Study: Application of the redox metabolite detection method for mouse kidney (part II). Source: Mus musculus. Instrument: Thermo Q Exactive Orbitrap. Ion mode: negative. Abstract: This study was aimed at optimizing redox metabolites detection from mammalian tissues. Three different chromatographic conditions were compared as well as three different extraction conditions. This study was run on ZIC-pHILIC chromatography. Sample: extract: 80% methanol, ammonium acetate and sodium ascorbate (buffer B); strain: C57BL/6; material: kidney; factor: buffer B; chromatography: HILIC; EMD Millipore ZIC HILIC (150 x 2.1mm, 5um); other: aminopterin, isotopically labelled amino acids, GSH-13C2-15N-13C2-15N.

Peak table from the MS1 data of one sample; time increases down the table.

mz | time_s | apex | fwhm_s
125.900 | 265 | 9.1e4 | 6
183.103 | 265 | 6.7e4 | 52
196.867 | 265 | 6.5e4 | 54
335.062 | 265 | 6.4e4 | 13
340.203 | 265 | 5.9e4 | 18
105.989 | 265 | 5.0e4 | 15
219.016 | 265 | 5.0e4 | 13
172.025 | 266 | 2.4e5 | 45
204.051 | 266 | 1.4e5 | 21
795.563 | 266 | 8.5e4 | 45
145.123 | 266 | 7.9e4 | 64
160.949 | 266 | 6.5e4 | 46
159.103 | 266 | 4.9e4 | 18
174.023 | 268 | 1.5e5 | 55
214.036 | 268 | 1.4e5 | 27
174.041 | 268 | 7.5e4 | 27
263.051 | 268 | 5.9e4 | 24
360.888 | 268 | 5.1e4 | 25
199.134 | 268 | 4.7e4 | 16
250.057 | 269 | 2.8e5 | 18
275.034 | 269 | 2.3e5 | 24
262.058 | 269 | 1.3e5 | 22
125.900 | 269 | 8.6e4 | 9
169.087 | 269 | 7.4e4 | 39
197.043 | 269 | 5.7e4 | 12
77.970 | 269 | 5.5e4 | 34
232.925 | 269 | 5.0e4 | 3
237.049 | 269 | 5.0e4 | 12
228.932 | 271 | 1.6e5 | 46
174.077 | 271 | 1.0e5 | 34
131.035 | 271 | 7.4e4 | 64
163.025 | 271 | 7.3e4 | 13
184.968 | 271 | 7.1e4 | 61
213.143 | 271 | 4.9e4 | 19
147.066 | 272 | 1.2e5 | 24
146.966 | 272 | 6.9e4 | 21
188.020 | 272 | 5.9e4 | 25
148.007 | 272 | 5.8e4 | 19
162.960 | 272 | 5.8e4 | 43
187.061 | 272 | 5.4e4 | 30
96.977 | 274 | 3.5e5 | 19
116.035 | 274 | 7.5e4 | 37
114.020 | 274 | 6.6e4 | 51
199.098 | 274 | 5.4e4 | 34
244.906 | 275 | 7.2e4 | 13
108.045 | 275 | 6.1e4 | 24
191.108 | 275 | 5.4e4 | 67
227.067 | 275 | 4.7e4 | 21
159.066 | 277 | 6.4e4 | 48
180.016 | 277 | 5.3e4 | 21
126.056 | 278 | 1.8e5 | 22
298.914 | 278 | 1.2e5 | 41
190.018 | 278 | 9.7e4 | 19
410.149 | 278 | 7.3e4 | 21
197.020 | 278 | 6.5e4 | 31
414.096 | 280 | 2.9e5 | 21
160.044 | 280 | 1.9e5 | 22
181.051 | 280 | 1.4e5 | 22
239.140 | 280 | 1.1e5 | 49
320.896 | 280 | 9.3e4 | 25
125.900 | 280 | 6.6e4 | 6
143.035 | 280 | 6.1e4 | 36
220.147 | 280 | 5.6e4 | 7
377.999 | 280 | 5.5e4 | 19
359.125 | 280 | 5.2e4 | 21
154.947 | 281 | 1.1e5 | 39
173.957 | 281 | 6.1e4 | 28
212.056 | 281 | 5.7e4 | 18
250.153 | 281 | 4.9e4 | 24
229.035 | 281 | 4.8e4 | 4
416.093 | 283 | 7.3e4 | 21
127.040 | 283 | 6.3e4 | 61
179.059 | 283 | 6.3e4 | 12
94.993 | 283 | 6.1e4 | 55
205.037 | 284 | 9.8e4 | 24
203.039 | 284 | 7.5e4 | 22
94.984 | 284 | 7.3e4 | 10
170.028 | 284 | 6.9e4 | 31
187.061 | 284 | 5.1e4 | 6
201.113 | 284 | 4.9e4 | 18
213.040 | 286 | 2.8e5 | 22
112.052 | 286 | 2.8e5 | 19
206.950 | 286 | 1.1e5 | 51
181.014 | 286 | 7.7e4 | 18
196.028 | 286 | 7.5e4 | 22
206.029 | 286 | 7.4e4 | 21
449.107 | 286 | 6.9e4 | 13
125.900 | 286 | 6.4e4 | 7
144.067 | 286 | 5.9e4 | 22
225.150 | 286 | 5.9e4 | 4
178.018 | 287 | 8.6e4 | 21
415.100 | 287 | 6.8e4 | 15
211.025 | 287 | 6.7e4 | 18
107.050 | 287 | 5.3e4 | 24
153.092 | 287 | 5.2e4 | 19
173.082 | 287 | 4.9e4 | 27
448.103 | 289 | 3.2e5 | 14
104.043 | 289 | 9.3e4 | 19
433.104 | 289 | 6.7e4 | 12
316.068 | 289 | 5.4e4 | 25
98.025 | 290 | 1.4e5 | 39
239.067 | 290 | 9.2e4 | 20
173.096 | 290 | 9.0e4 | 15
238.128 | 290 | 7.4e4 | 6
147.045 | 290 | 5.8e4 | 9
240.051 | 290 | 4.9e4 | 16
105.019 | 292 | 1.1e5 | 81
182.964 | 292 | 1.1e5 | 86
371.009 | 292 | 1.1e5 | 18
327.045 | 292 | 9.5e4 | 19
418.169 | 292 | 8.9e4 | 15
446.106 | 292 | 7.4e4 | 13
509.217 | 292 | 6.0e4 | 18
169.123 | 292 | 5.9e4 | 28
179.059 | 292 | 5.5e4 | 7
321.011 | 292 | 5.5e4 | 15
122.025 | 292 | 5.0e4 | 15
201.077 | 292 | 4.9e4 | 37
408.141 | 293 | 2.0e5 | 13
435.090 | 293 | 4.9e4 | 13
96.977 | 295 | 3.8e5 | 52
137.036 | 295 | 1.6e5 | 27
377.084 | 295 | 1.1e5 | 10
125.900 | 295 | 9.4e4 | 9
149.097 | 295 | 9.2e4 | 51
281.018 | 295 | 9.1e4 | 20
182.989 | 295 | 9.1e4 | 16
462.082 | 295 | 8.6e4 | 17
149.994 | 295 | 7.4e4 | 64
140.035 | 295 | 7.4e4 | 13
141.056 | 295 | 5.3e4 | 7
100.961 | 295 | 5.1e4 | 12
150.002 | 295 | 4.8e4 | 18
279.039 | 296 | 4.2e5 | 18
305.037 | 296 | 3.6e5 | 17
487.132 | 296 | 2.5e5 | 13
463.085 | 296 | 1.4e5 | 15
425.014 | 296 | 9.9e4 | 11
309.034 | 296 | 8.9e4 | 21
365.047 | 296 | 6.1e4 | 15
236.105 | 296 | 5.6e4 | 6
275.041 | 296 | 5.2e4 | 4
227.129 | 296 | 5.1e4 | 4
213.143 | 296 | 5.0e4 | 7
336.899 | 296 | 5.0e4 | 4
348.069 | 296 | 4.8e4 | 9
199.134 | 298 | 6.7e4 | 6
133.066 | 298 | 5.6e4 | 7
173.957 | 298 | 5.3e4 | 12
381.007 | 299 | 6.0e4 | 15
250.057 | 299 | 2.1e5 | 27
113.024 | 299 | 9.6e4 | 25
446.094 | 299 | 8.4e4 | 12
146.025 | 299 | 8.4e4 | 6
118.041 | 299 | 7.7e4 | 52
112.999 | 299 | 5.9e4 | 37
328.046 | 299 | 5.4e4 | 18
569.255 | 299 | 5.3e4 | 15
250.948 | 299 | 5.0e4 | 4
125.024 | 299 | 4.9e4 | 16
244.065 | 301 | 1.2e5 | 20
225.186 | 301 | 6.6e4 | 15
292.192 | 301 | 6.1e4 | 4
72.970 | 301 | 5.9e4 | 7
443.107 | 301 | 5.8e4 | 9
163.025 | 301 | 5.5e4 | 7
431.030 | 301 | 4.7e4 | 6
185.020 | 302 | 1.0e5 | 21
172.142 | 302 | 8.4e4 | 9
199.000 | 302 | 7.5e4 | 46
401.083 | 302 | 7.2e4 | 12
125.900 | 302 | 7.1e4 | 10
127.076 | 302 | 7.1e4 | 16
423.065 | 302 | 6.6e4 | 9
227.129 | 302 | 4.8e4 | 4
333.094 | 302 | 4.7e4 | 10
245.078 | 304 | 9.9e4 | 16
336.073 | 304 | 7.8e4 | 21
324.094 | 304 | 7.3e4 | 12
266.151 | 304 | 6.2e4 | 4
236.174 | 304 | 6.0e4 | 4
169.087 | 304 | 5.6e4 | 13
240.051 | 304 | 5.2e4 | 4
223.134 | 304 | 4.9e4 | 4
379.101 | 305 | 2.1e5 | 13
373.042 | 305 | 2.1e5 | 22
221.155 | 305 | 6.0e4 | 4
358.881 | 305 | 5.0e4 | 4
234.872 | 305 | 4.8e4 | 4
253.144 | 305 | 4.8e4 | 4
227.072 | 307 | 9.3e4 | 4
179.989 | 307 | 8.9e4 | 7
292.192 | 307 | 7.5e4 | 4
137.024 | 307 | 7.3e4 | 6
221.019 | 307 | 6.0e4 | 4
380.022 | 307 | 5.3e4 | 4
377.008 | 307 | 5.1e4 | 4
220.147 | 307 | 5.0e4 | 6
221.182 | 307 | 5.0e4 | 7
321.211 | 307 | 4.9e4 | 4
